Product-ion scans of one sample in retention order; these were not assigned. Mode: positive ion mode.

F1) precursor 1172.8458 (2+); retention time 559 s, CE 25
86.0973 [19]; 146.9824 [37]; 184.0739 [5]; 575.5056 [9]; 597.4875 [45]; 598.4920 [9]; 601.5181 [5]; 623.5032 [22]; 721.4811 [48]; 722.4820 [11]; 747.4970 [19]; 780.5545 [100]; 781.5576 [26]; 806.5685 [45]; 807.5748 [11]; 1564.1538 [7]; 1565.1132 [4]

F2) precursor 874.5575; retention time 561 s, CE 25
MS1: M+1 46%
86.0974 [12]; 146.9824 [36]; 601.5214 [18]; 623.5038 [65]; 747.4962 [51]; 806.5698 [100]

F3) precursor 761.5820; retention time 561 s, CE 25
86.0973 [5]; 184.0741 [100]; 185.0776 [32]; 186.0785 [25]; 761.5818 [9]

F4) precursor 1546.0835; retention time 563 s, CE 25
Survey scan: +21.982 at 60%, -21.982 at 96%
86.0974 [15]; 146.9825 [37]; 184.0743 [41]; 185.0780 [5]; 301.5557 [6]; 528.2489 [5]; 597.4865 [6]; 598.4911 [4]; 601.5211 [12]; 621.4891 [9]; 622.4930 [5]; 623.5048 [58]; 721.4859 [5]; 745.4814 [5]; 747.4971 [45]; 780.5529 [7]; 781.5620 [5]; 784.4886 [94]; 785.4880 [4]; 804.5549 [6]; 805.5649 [7]; 806.5706 [100]

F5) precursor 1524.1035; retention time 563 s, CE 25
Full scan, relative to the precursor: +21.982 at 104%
184.0742 [100]; 784.4718 [47]; 785.4816 [19]

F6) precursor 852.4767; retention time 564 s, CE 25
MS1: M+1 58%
463.2226 [5]; 784.4899 [100]

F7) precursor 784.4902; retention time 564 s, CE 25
86.0974 [5]; 184.0742 [100]

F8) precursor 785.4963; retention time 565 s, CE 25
86.0973 [5]; 184.0741 [100]; 185.0775 [11]

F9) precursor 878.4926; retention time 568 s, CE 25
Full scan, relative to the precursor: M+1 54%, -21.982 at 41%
463.2243 [5]; 578.5245 [5]; 810.5051 [100]

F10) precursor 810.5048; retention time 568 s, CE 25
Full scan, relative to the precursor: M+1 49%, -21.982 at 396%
86.0974 [5]; 184.0741 [100]; 185.0775 [12]; 810.4969 [32]

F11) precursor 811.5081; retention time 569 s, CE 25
86.0973 [6]; 184.0741 [100]; 185.0775 [17]; 186.0785 [6]; 811.4989 [24]

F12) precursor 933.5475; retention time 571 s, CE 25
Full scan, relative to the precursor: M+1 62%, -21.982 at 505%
286.9913 [100]; 305.0023 [6]; 933.5479 [88]

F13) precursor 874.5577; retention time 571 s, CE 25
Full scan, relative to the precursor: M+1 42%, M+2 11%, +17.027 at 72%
86.0974 [12]; 146.9824 [33]; 601.5212 [18]; 623.5036 [74]; 747.4965 [53]; 806.5702 [100]

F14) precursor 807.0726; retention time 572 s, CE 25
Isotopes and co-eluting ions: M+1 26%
86.0973 [22]; 146.9823 [63]; 184.0741 [11]; 491.2550 [4]; 601.5211 [23]; 623.5030 [100]; 747.4955 [54]

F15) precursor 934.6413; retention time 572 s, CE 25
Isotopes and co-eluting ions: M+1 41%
286.9913 [49]; 287.9949 [8]; 623.5081 [4]; 629.5535 [100]; 806.5645 [6]

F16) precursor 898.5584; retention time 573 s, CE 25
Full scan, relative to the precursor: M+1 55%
86.0973 [20]; 146.9825 [29]; 529.3527 [4]; 625.5221 [13]; 647.5041 [99]; 747.4929 [5]; 771.4962 [72]; 830.5699 [100]

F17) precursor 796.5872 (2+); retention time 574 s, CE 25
86.0974 [6]; 184.0742 [100]; 528.3475 [6]; 737.4527 [4]; 796.5892 [12]; 807.5678 [5]

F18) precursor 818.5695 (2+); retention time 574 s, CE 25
86.0974 [37]; 102.1288 [13]; 146.9823 [62]; 184.0743 [100]; 301.5341 [9]; 575.5023 [5]; 576.5081 [14]; 601.5216 [13]; 623.5043 [69]; 624.5101 [18]; 625.5190 [6]; 635.5027 [31]; 647.5043 [85]; 648.5101 [20]; 747.4973 [40]; 748.5005 [14]; 759.4885 [18]; 760.4843 [10]; 771.4962 [48]; 772.5067 [14]; 806.5709 [72]; 807.5709 [24]; 818.5800 [33]; 830.5687 [69]; 831.5739 [22]

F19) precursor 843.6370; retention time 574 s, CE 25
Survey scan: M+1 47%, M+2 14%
86.0975 [4]; 184.0742 [100]; 784.5898 [19]

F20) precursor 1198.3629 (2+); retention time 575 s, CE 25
86.0974 [12]; 146.9823 [23]; 184.0738 [8]; 601.5195 [10]; 623.5042 [54]; 624.5021 [4]; 747.4958 [47]; 804.5518 [5]; 806.5697 [100]; 807.5721 [11]; 1590.1104 [9]

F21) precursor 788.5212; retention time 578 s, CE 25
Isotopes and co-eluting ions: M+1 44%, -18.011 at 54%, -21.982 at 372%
120.9670 [24]; 146.9823 [8]; 164.0089 [41]; 184.0741 [41]; 185.0776 [14]; 186.0786 [14]; 339.2893 [8]; 603.5376 [28]; 605.4930 [4]; 625.5221 [12]; 647.5040 [100]; 665.5131 [5]; 729.4814 [12]; 745.4799 [31]; 788.5202 [52]

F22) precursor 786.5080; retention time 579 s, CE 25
86.0974 [5]; 184.0741 [100]; 185.0776 [22]; 186.0785 [7]

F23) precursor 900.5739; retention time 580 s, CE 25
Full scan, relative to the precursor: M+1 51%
86.0973 [14]; 146.9824 [34]; 627.5368 [14]; 649.5197 [83]; 773.5117 [57]; 786.5022 [7]; 832.5859 [100]

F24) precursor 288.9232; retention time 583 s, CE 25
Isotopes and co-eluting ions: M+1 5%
90.9776 [100]; 220.9355 [52]

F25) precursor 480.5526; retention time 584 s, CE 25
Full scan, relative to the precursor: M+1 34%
110.9240 [1]; 120.1340 [1]; 120.1416 [1]; 129.8637 [1]; 136.1118 [1]; 144.8808 [1]; 277.1521 [1]; 289.6906 [1]; 296.2728 [1]; 301.0528 [1]; 356.2160 [1]; 480.5523 [100]

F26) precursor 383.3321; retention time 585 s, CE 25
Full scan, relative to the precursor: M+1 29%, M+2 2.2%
81.0707 [3]; 95.0863 [1]; 107.0499 [1]; 157.1017 [1]; 163.1481 [1]; 247.2434 [1]; 365.3218 [1]; 383.3316 [100]

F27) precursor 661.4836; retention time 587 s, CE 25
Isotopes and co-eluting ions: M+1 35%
311.2579 [3]; 333.2462 [1]; 351.2314 [5]; 407.2573 [2]; 518.3109 [1]; 539.3611 [1]; 580.4951 [1]; 661.4816 [100]

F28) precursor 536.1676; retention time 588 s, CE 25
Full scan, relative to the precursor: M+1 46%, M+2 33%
149.0456 [7]; 167.0558 [22]; 223.0634 [6]; 239.0955 [7]; 281.0523 [10]; 299.0626 [100]; 344.9778 [12]; 359.0291 [12]; 415.0377 [27]; 503.1069 [12]

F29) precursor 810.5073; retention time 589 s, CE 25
86.0973 [5]; 184.0740 [100]

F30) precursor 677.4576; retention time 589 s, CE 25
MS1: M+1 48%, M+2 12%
157.0864 [39]; 395.3184 [42]; 677.4510 [100]

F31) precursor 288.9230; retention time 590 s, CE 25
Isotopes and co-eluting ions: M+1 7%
90.9775 [100]; 220.9353 [54]

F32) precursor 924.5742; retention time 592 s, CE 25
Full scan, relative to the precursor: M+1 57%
86.0974 [13]; 146.9824 [20]; 651.5391 [10]; 673.5195 [100]; 797.5123 [60]; 856.5857 [84]

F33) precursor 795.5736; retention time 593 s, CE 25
86.0974 [7]; 146.9825 [12]; 184.0742 [100]; 185.0775 [13]; 590.5270 [4]; 612.5070 [13]; 736.5014 [9]; 795.5853 [17]

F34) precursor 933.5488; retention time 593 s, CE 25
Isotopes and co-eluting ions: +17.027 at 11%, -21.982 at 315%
86.0973 [6]; 146.9829 [6]; 286.9915 [100]; 305.0020 [5]; 487.2238 [4]; 506.3640 [8]; 550.3329 [10]; 649.2736 [4]; 655.5731 [10]; 656.5714 [21]; 673.5205 [11]; 797.5068 [7]; 798.5165 [5]; 856.5802 [8]; 887.5253 [5]; 933.5466 [97]

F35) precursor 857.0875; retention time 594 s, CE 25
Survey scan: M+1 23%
86.0973 [17]; 146.9824 [30]; 651.5379 [11]; 673.5191 [100]; 797.5117 [44]

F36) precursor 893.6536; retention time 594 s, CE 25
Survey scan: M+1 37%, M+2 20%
86.0974 [4]; 184.0743 [100]; 834.6041 [16]; 835.6079 [5]

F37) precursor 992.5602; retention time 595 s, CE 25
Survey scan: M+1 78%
86.0974 [17]; 146.9825 [21]; 314.0377 [6]; 651.5369 [10]; 673.5203 [100]; 674.5253 [6]; 797.5128 [62]; 856.5860 [88]

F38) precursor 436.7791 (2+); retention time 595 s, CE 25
86.0973 [9]; 301.5326 [9]; 367.1432 [4]; 367.1959 [100]; 447.2883 [5]; 506.3625 [75]

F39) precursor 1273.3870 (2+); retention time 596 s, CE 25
86.0975 [17]; 146.9825 [14]; 651.5370 [9]; 673.5197 [85]; 674.5192 [5]; 797.5119 [61]; 798.5095 [5]; 856.5866 [100]; 857.5954 [9]; 1690.1661 [4]

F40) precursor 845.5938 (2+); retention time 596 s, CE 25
86.0975 [33]; 121.0728 [6]; 146.9823 [37]; 154.7920 [6]; 157.8636 [5]; 184.0741 [100]; 301.5207 [10]; 301.5625 [14]; 302.7473 [6]; 506.3636 [24]; 550.3327 [41]; 649.5181 [29]; 650.5234 [31]; 651.5335 [10]; 662.5220 [8]; 673.5225 [69]; 674.5240 [31]; 773.5125 [20]; 774.5129 [13]; 797.5136 [42]; 798.5108 [18]; 832.5894 [33]; 833.5836 [27]; 834.5972 [18]; 856.5878 [55]; 857.5899 [29]; 858.5946 [7]; 1671.9127 [7]

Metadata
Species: Mus musculus
Acquired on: Thermo Q Exactive Plus Orbitrap
Study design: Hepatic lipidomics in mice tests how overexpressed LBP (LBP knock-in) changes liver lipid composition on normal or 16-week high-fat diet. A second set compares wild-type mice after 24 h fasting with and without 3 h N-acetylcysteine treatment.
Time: 16 weeks
Treatment: high-fat diet
Method: positive mode, reversed phase C18
Genotype: LBP overexpression knock-in (LBP KI/KI)
Material: liver
Project: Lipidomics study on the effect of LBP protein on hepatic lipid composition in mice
